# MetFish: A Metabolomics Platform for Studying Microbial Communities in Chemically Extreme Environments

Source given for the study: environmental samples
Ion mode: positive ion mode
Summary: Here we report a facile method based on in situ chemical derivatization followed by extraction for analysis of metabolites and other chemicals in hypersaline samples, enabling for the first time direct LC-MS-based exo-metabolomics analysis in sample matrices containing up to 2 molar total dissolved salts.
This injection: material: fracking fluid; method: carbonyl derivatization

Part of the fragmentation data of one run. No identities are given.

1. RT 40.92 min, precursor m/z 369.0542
m/z          相対強度
=========================
188.0527     18.2
202.0683     100.0
203.0760     85.6
204.0790     5.2
321.0509     10.1
369.0541     6.6

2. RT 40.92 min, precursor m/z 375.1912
m/z          相対強度
=========================
57.0706      27.5
59.9909      19.7
116.0530     95.7
117.0564     2.5
171.1042     10.9
172.1153     100.0
173.1185     5.7
188.0532     3.8
189.0604     7.6
203.0762     46.7
204.0845     4.2
245.1231     11.1
246.0404     2.7
260.1460     8.0
375.1921     29.3

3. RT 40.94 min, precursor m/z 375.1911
m/z          相対強度
=========================
57.0706      27.5
59.9910      17.0
116.0530     99.0
171.1037     10.2
172.1153     100.0
173.1189     4.9
188.0524     3.7
189.0609     5.1
203.0762     49.2
204.0802     5.0
245.1229     11.5
246.0401     3.1
260.1458     6.1
375.1924     28.1

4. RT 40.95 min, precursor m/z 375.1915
m/z          相対強度
=========================
57.0706      29.7
59.9910      19.6
116.0530     100.0
171.1040     11.7
172.1153     84.7
188.0527     4.5
189.0607     6.4
203.0762     41.2
204.0816     4.4
245.1232     10.6
246.0402     3.0
260.1469     6.1
375.1928     23.4

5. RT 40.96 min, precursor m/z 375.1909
m/z          相対強度
=========================
57.0706      30.1
59.9909      19.2
116.0530     100.0
117.0567     2.5
171.1040     10.2
172.1154     95.7
173.1187     4.3
188.0527     4.4
189.0607     6.7
203.0762     51.2
204.0815     4.2
245.1231     13.9
246.0404     3.7
260.1465     8.6
375.1921     29.4

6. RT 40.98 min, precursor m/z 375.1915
m/z          相対強度
=========================
57.0705      26.8
59.9909      17.5
116.0531     94.0
171.1043     9.8
172.1154     100.0
173.1193     4.8
188.0533     3.0
189.0602     3.6
203.0762     43.1
204.0824     3.1
245.1232     11.0
246.0398     3.2
260.1463     10.1
375.1927     34.7

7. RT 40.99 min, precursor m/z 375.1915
m/z          相対強度
=========================
57.0706      31.0
59.9909      22.9
116.0530     100.0
117.0564     2.2
171.1042     9.9
172.1153     84.1
173.1184     4.9
188.0523     4.7
189.0603     6.3
203.0761     44.9
204.0800     4.3
245.1225     10.4
246.0396     2.7
260.1461     9.3
375.1923     22.6

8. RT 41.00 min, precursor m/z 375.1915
m/z          相対強度
=========================
57.0706      29.1
59.9909      19.6
116.0531     97.8
117.0563     2.1
171.1045     7.3
172.1153     100.0
173.1189     4.7
188.0526     3.9
189.0601     4.6
203.0760     39.6
204.0845     2.5
245.1228     12.3
246.0404     4.7
260.1461     6.5
375.1929     29.2

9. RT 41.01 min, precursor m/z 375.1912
m/z          相対強度
=========================
57.0706      26.0
59.9910      18.3
116.0530     99.1
171.1043     9.1
172.1153     100.0
173.1184     2.8
188.0531     2.1
189.0604     5.6
203.0762     50.1
204.0834     2.9
245.1228     9.6
260.1458     8.6
375.1926     31.7

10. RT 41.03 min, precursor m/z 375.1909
m/z          相対強度
=========================
57.0706      29.6
59.9909      18.3
116.0530     98.0
171.1042     9.9
172.1153     100.0
173.1185     5.2
188.0527     2.5
189.0601     5.1
203.0761     44.4
204.0817     4.3
245.1230     11.6
246.0401     3.3
260.1464     7.7
375.1922     30.7

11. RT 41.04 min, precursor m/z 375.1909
m/z          相対強度
=========================
57.0705      28.6
59.9909      18.9
116.0530     100.0
171.1043     9.6
172.1153     97.2
173.1186     4.3
188.0528     2.7
189.0602     3.4
203.0762     42.5
245.1226     10.3
260.1460     4.9
375.1933     31.4

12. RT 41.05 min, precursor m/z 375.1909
m/z          相対強度
=========================
57.0706      32.3
59.9909      23.0
116.0530     100.0
171.1041     10.5
172.1152     91.1
173.1182     6.2
188.0522     3.2
189.0600     4.2
203.0762     48.2
245.1225     11.2
246.0394     4.6
260.1464     7.5
375.1925     27.5

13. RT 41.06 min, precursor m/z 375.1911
m/z          相対強度
=========================
57.0705      31.6
59.9909      21.7
116.0530     96.0
171.1038     11.8
172.1154     100.0
173.1185     5.0
188.0528     3.0
189.0598     7.1
203.0760     49.1
204.0817     6.9
245.1225     10.1
246.0403     2.0
260.1456     7.6
375.1931     26.9

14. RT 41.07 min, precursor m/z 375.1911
m/z          相対強度
=========================
57.0706      30.3
59.9909      22.6
116.0530     97.8
117.0563     3.0
171.1039     10.5
172.1152     100.0
173.1181     4.5
188.0529     4.3
189.0606     5.6
203.0762     48.4
204.0817     4.3
245.1226     11.7
246.0405     3.3
260.1465     8.6
375.1923     31.9

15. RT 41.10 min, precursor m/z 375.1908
m/z          相対強度
=========================
57.0706      29.3
59.9909      17.6
116.0530     95.0
171.1041     10.4
172.1153     100.0
173.1192     3.6
188.0526     3.9
189.0608     5.3
203.0762     46.5
204.0814     3.9
245.1229     10.7
246.0408     3.7
260.1465     7.5
375.1927     30.3

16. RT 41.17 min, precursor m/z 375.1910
m/z          相対強度
=========================
57.0706      26.4
59.9909      22.0
116.0531     99.7
171.1042     9.9
172.1154     100.0
173.1185     4.3
188.0525     3.8
189.0605     5.9
203.0762     49.4
204.0832     2.3
245.1238     11.7
260.1461     8.1
375.1927     33.9

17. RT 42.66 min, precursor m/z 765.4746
m/z          相対強度
=========================
57.0706      18.2
59.9909      3.8
116.0531     32.9
124.9285     2.5
171.1034     6.0
172.1153     38.1
202.0685     23.4
204.0250     3.1
204.0870     5.5
230.0823     2.6
358.1488     13.4
373.1718     33.4
374.1763     3.7
394.3287     3.9
559.1232     2.8
666.5444     3.3
765.4725     100.0

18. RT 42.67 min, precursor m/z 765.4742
m/z          相対強度
=========================
57.0706      8.5
59.9909      1.6
106.0862     0.9
116.0531     23.4
123.0484     0.8
171.1033     3.3
172.1154     33.1
194.0064     0.8
202.0687     11.2
204.0870     5.2
325.1655     1.0
342.7968     1.1
358.1490     9.2
359.1502     1.0
372.1232     0.8
373.1730     38.7
374.1797     2.7
394.3281     1.7
407.6896     0.9
540.2885     0.9
765.4743     100.0

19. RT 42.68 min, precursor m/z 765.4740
m/z          相対強度
=========================
57.0705      9.1
59.9909      2.4
116.0529     28.7
171.1041     3.5
172.1152     34.9
202.0679     12.1
204.0879     2.6
358.1495     10.5
371.4284     2.3
373.1720     34.0
374.1754     3.3
421.2630     2.0
486.4473     2.6
765.4737     100.0

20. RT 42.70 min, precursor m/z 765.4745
m/z          相対強度
=========================
57.0706      6.9
59.9909      2.3
101.0228     1.6
116.0530     21.1
171.1050     2.5
172.1153     18.3
202.0680     7.0
204.0873     2.2
298.6990     1.7
358.1486     4.1
373.1739     22.1
374.1740     3.5
400.1242     1.9
480.0316     2.0
654.0734     1.9
765.4743     100.0

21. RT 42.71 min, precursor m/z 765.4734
m/z          相対強度
=========================
57.0705      4.5
59.9210      0.9
59.9907      1.2
98.1038      0.9
116.0532     12.7
171.1034     1.5
172.1156     15.5
202.0680     6.3
204.0876     4.7
250.2556     1.2
275.1459     1.0
312.0644     1.0
358.1497     6.5
373.1740     20.8
615.7000     1.1
765.4742     100.0

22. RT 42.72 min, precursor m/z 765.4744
m/z          相対強度
=========================
57.0705      5.9
59.9908      2.2
114.9568     1.1
116.0532     14.5
147.1767     1.3
171.1045     1.6
172.1150     16.8
185.8388     1.2
202.0684     9.8
204.0874     4.4
204.9187     1.2
225.2852     1.2
281.1199     1.3
358.1505     8.1
373.1722     22.8
374.1782     1.9
385.3566     1.3
394.3265     1.4
624.5658     1.5
765.4750     100.0

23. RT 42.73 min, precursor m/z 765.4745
m/z          相対強度
=========================
116.0529     13.9
172.1152     13.0
202.0684     5.9
358.0508     3.0
358.1486     3.0
358.3369     3.0
373.1726     12.7
593.7836     2.8
643.8576     3.1
726.5807     4.2
765.4743     100.0

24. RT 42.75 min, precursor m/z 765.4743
m/z          相対強度
=========================
57.0706      5.3
59.9908      1.3
116.0530     13.9
123.8292     0.9
125.0371     0.8
128.8460     0.8
156.1378     1.0
171.1040     1.9
172.1156     19.2
194.0092     0.8
202.0685     8.0
204.0873     3.0
358.1494     5.2
359.1616     0.8
373.1727     24.5
374.1765     1.5
564.8350     0.8
612.7140     0.8
765.4745     100.0

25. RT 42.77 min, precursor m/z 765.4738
m/z          相対強度
=========================
57.0706      4.5
59.9909      1.7
76.9131      0.7
77.8925      0.7
116.0530     12.3
171.1036     1.4
172.1153     17.6
173.1176     0.6
202.0685     5.7
204.0871     2.8
339.2717     0.7
358.1481     5.6
359.1527     0.8
373.1729     21.0
374.1745     1.4
394.3264     0.7
765.4742     100.0

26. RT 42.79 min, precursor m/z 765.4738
m/z          相対強度
=========================
57.0704      2.5
59.9910      1.2
62.0208      1.0
106.0853     1.2
116.0529     10.6
135.9654     1.1
166.8817     1.1
172.1155     12.2
174.1989     1.1
202.0684     5.2
204.0871     2.2
205.9240     1.0
262.9316     1.0
269.0735     0.9
291.2336     0.9
309.2774     1.4
358.1511     2.5
373.1732     18.0
398.8814     1.0
449.1407     1.1
465.9169     1.0
765.4741     100.0

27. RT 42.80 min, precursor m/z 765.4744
m/z          相対強度
=========================
57.0705      3.4
86.1000      1.3
109.0417     1.3
116.0531     12.9
172.1152     15.3
202.0679     5.7
204.0881     1.5
358.1496     2.2
373.1729     17.5
374.1719     1.5
432.7859     1.7
447.4164     1.5
721.4861     1.5
747.0862     1.6
765.4735     100.0

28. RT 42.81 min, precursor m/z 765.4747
m/z          相対強度
=========================
56.9776      1.1
57.0705      2.4
59.9909      1.1
116.0528     7.0
168.8843     1.0
171.1035     1.5
172.1156     11.4
202.0676     5.5
204.0858     1.3
221.1762     1.0
334.8698     1.1
358.1490     2.4
373.1734     14.2
518.9050     1.1
574.1970     1.4
592.4590     1.1
765.4735     100.0

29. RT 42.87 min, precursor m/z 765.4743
m/z          相対強度
=========================
55.9677      0.7
57.0705      2.6
59.9910      0.9
62.0435      0.6
116.0530     8.7
157.8825     0.7
171.1037     0.9
172.1152     13.3
202.0680     5.1
204.0869     1.0
234.9499     0.8
309.2778     0.8
358.1510     1.6
373.1731     13.2
374.1764     1.4
385.8445     0.7
545.0752     0.7
765.4751     100.0

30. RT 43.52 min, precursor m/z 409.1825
m/z          相対強度
=========================
55.0550      4.4
57.0706      49.4
59.9909      21.0
89.0424      6.7
116.0530     100.0
128.1434     4.0
172.1153     59.0
173.1186     2.4
204.0874     23.0

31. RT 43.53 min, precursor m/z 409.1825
m/z          相対強度
=========================
55.0550      4.0
57.0706      49.6
59.9909      24.7
89.0425      7.5
116.0530     100.0
128.1433     3.4
172.1153     64.6
204.0874     23.4

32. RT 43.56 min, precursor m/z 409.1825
m/z          相対強度
=========================
55.0550      4.7
57.0706      45.1
59.9910      22.9
89.0423      6.6
116.0530     100.0
128.1435     3.2
172.1153     57.7
204.0876     22.7

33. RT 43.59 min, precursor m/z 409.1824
m/z          相対強度
=========================
55.0550      4.6
57.0706      49.6
59.9910      24.1
89.0424      6.6
116.0530     100.0
128.1430     3.5
172.1153     59.9
204.0876     21.2

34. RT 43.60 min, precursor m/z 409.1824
m/z          相対強度
=========================
55.0549      3.1
57.0706      47.2
59.9909      22.2
89.0424      6.7
116.0530     100.0
117.0560     2.4
128.1433     3.2
172.1154     55.8
173.1183     2.7
204.0875     20.1

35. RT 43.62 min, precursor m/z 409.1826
m/z          相対強度
=========================
55.0549      3.6
57.0706      56.4
59.9909      22.1
89.0422      7.3
116.0530     100.0
130.0682     2.0
172.1152     60.4
204.0872     25.4

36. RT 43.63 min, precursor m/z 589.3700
m/z          相対強度
=========================
162.1588     100.0
172.1127     86.0
314.8700     85.9

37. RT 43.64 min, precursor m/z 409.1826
m/z          相対強度
=========================
55.0549      2.5
57.0706      45.5
59.9909      24.6
89.0423      6.3
116.0530     100.0
172.1154     62.0
204.0872     22.4

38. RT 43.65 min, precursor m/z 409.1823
m/z          相対強度
=========================
55.0550      5.0
57.0706      46.1
59.9909      22.8
89.0426      7.0
116.0530     100.0
128.1432     3.1
172.1154     57.8
204.0874     21.4

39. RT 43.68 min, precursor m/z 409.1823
m/z          相対強度
=========================
55.0550      3.7
57.0706      42.8
59.9909      22.7
89.0424      6.6
116.0531     100.0
128.1435     3.1
172.1154     63.9
173.1194     2.6
204.0875     24.3

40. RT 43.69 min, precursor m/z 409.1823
m/z          相対強度
=========================
55.0549      3.7
57.0706      46.7
59.9909      21.5
89.0423      5.2
116.0530     100.0
128.1434     3.6
130.0683     2.3
172.1153     63.7
173.1181     2.1
204.0875     24.5

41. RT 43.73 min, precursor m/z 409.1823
m/z          相対強度
=========================
55.0552      4.0
57.0706      47.7
59.9909      24.1
89.0424      7.1
116.0530     100.0
128.1437     4.3
130.0689     2.8
172.1152     66.0
204.0875     24.3

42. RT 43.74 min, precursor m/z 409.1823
m/z          相対強度
=========================
55.0548      4.3
57.0706      43.4
59.9909      23.1
89.0423      5.3
116.0531     100.0
128.1432     3.4
172.1153     49.7
173.1186     3.6
204.0874     21.7

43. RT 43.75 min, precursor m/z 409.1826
m/z          相対強度
=========================
55.0549      3.8
57.0706      51.1
59.9909      23.2
89.0424      6.7
116.0531     100.0
128.1430     2.0
172.1154     52.6
204.0877     20.6

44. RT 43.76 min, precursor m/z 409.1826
m/z          相対強度
=========================
55.0550      3.9
57.0706      49.1
59.9909      21.2
89.0423      5.9
116.0530     100.0
117.0561     2.1
172.1154     61.2
204.0874     23.6

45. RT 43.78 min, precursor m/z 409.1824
m/z          相対強度
=========================
55.0549      3.2
57.0706      51.1
59.9910      18.6
89.0423      6.8
116.0530     100.0
128.1435     2.9
172.1153     48.0
173.1183     2.2
204.0872     17.9

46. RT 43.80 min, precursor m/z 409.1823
m/z          相対強度
=========================
55.0550      4.6
57.0706      38.3
59.9909      24.2
89.0425      5.7
116.0531     100.0
128.1434     2.2
172.1153     71.1
173.1187     2.1
204.0874     25.4

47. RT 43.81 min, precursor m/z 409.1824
m/z          相対強度
=========================
55.0551      3.3
57.0706      49.4
59.9911      24.3
89.0426      4.8
89.8966      2.7
116.0530     100.0
117.0557     2.9
172.1154     58.4
204.0871     23.5
204.1641     2.7
205.0918     2.9

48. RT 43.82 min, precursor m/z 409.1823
m/z          相対強度
=========================
55.0549      4.4
57.0706      50.9
59.9909      23.5
89.0424      7.0
116.0530     100.0
128.1432     2.1
172.1152     52.8
204.0871     21.3

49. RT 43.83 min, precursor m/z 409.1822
m/z          相対強度
=========================
55.0550      4.5
57.0706      46.5
59.9909      22.5
89.0424      6.8
116.0530     100.0
117.0560     2.2
128.1435     3.1
172.1153     58.3
173.1183     2.4
204.0876     23.7

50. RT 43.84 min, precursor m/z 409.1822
m/z          相対強度
=========================
55.0548      4.1
57.0706      46.3
59.9909      24.8
89.0424      7.6
116.0530     100.0
117.0566     2.3
128.1437     3.0
172.1153     58.3
173.1184     2.5
204.0874     24.6

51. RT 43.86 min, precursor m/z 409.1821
m/z          相対強度
=========================
55.0550      4.1
57.0706      48.6
59.9909      24.5
89.0425      7.3
116.0530     100.0
128.1431     4.2
172.1152     62.7
204.0874     25.9

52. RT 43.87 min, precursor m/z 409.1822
m/z          相対強度
=========================
55.0550      4.4
57.0706      48.0
59.9909      23.3
89.0424      7.1
116.0530     100.0
128.1432     3.3
172.1152     57.7
204.0876     23.7

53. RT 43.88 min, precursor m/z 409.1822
m/z          相対強度
=========================
57.0706      47.3
59.9909      22.0
89.0423      3.1
116.0530     100.0
128.1428     5.1
172.1153     51.2
204.0875     20.9

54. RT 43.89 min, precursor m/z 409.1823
m/z          相対強度
=========================
55.0549      4.7
57.0706      46.4
59.9909      24.5
89.0423      6.2
116.0530     100.0
117.0563     3.1
128.1432     3.5
172.1153     65.0
204.0877     22.8

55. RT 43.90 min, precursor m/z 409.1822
m/z          相対強度
=========================
55.0549      3.8
57.0706      46.7
59.9909      24.0
89.0423      5.6
116.0530     100.0
128.1434     3.0
172.1153     67.3
173.1177     2.6
203.0762     4.6
204.0877     24.6

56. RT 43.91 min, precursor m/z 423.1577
m/z          相対強度
=========================
171.1039     9.0
188.0526     13.1
189.9903     52.8
190.9934     2.8
202.0683     17.3
203.0761     100.0
204.0792     4.8
219.0167     3.8
234.0402     16.7
235.0479     18.3

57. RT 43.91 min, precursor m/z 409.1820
m/z          相対強度
=========================
55.0549      4.5
57.0706      43.4
59.9909      19.3
89.0423      6.7
116.0530     100.0
130.0682     2.7
172.1153     59.0
203.0754     6.2
204.0876     23.8

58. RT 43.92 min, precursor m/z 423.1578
m/z          相対強度
=========================
171.1043     7.9
188.0527     14.0
189.9904     52.9
190.9937     2.5
202.0684     18.0
203.0762     100.0
204.0796     5.8
219.0171     4.3
234.0403     18.6
235.0480     18.1

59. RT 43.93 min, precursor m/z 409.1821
m/z          相対強度
=========================
55.0551      2.1
57.0706      46.0
59.9909      19.4
89.0425      3.2
116.0530     100.0
128.1436     2.7
172.1154     52.0
203.0756     7.5
204.0880     20.3
205.0715     2.4

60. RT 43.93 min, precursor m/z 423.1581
m/z          相対強度
=========================
171.1040     8.3
188.0527     12.6
189.9904     51.4
190.9941     2.8
202.0685     18.4
203.0762     100.0
204.0794     6.2
219.0173     3.4
234.0402     18.3
235.0480     18.0

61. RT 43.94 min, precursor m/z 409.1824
m/z          相対強度
=========================
55.0549      4.1
57.0706      49.2
59.9909      24.7
89.0421      6.5
116.0530     100.0
128.1433     2.2
172.1152     60.5
203.0758     11.2
204.0880     24.4

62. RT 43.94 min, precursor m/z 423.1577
m/z          相対強度
=========================
171.1042     8.0
188.0528     11.0
189.9904     49.0
190.9938     2.7
202.0684     17.2
203.0762     100.0
204.0794     5.4
219.0169     3.7
234.0403     18.4
235.0481     18.0

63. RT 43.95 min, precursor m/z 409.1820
m/z          相対強度
=========================
55.0550      4.3
57.0706      49.1
59.9909      25.1
89.0424      6.1
116.0530     100.0
128.1432     3.2
172.1152     56.5
173.1179     2.7
188.0525     3.0
203.0761     12.1
204.0881     18.1
205.0709     4.8
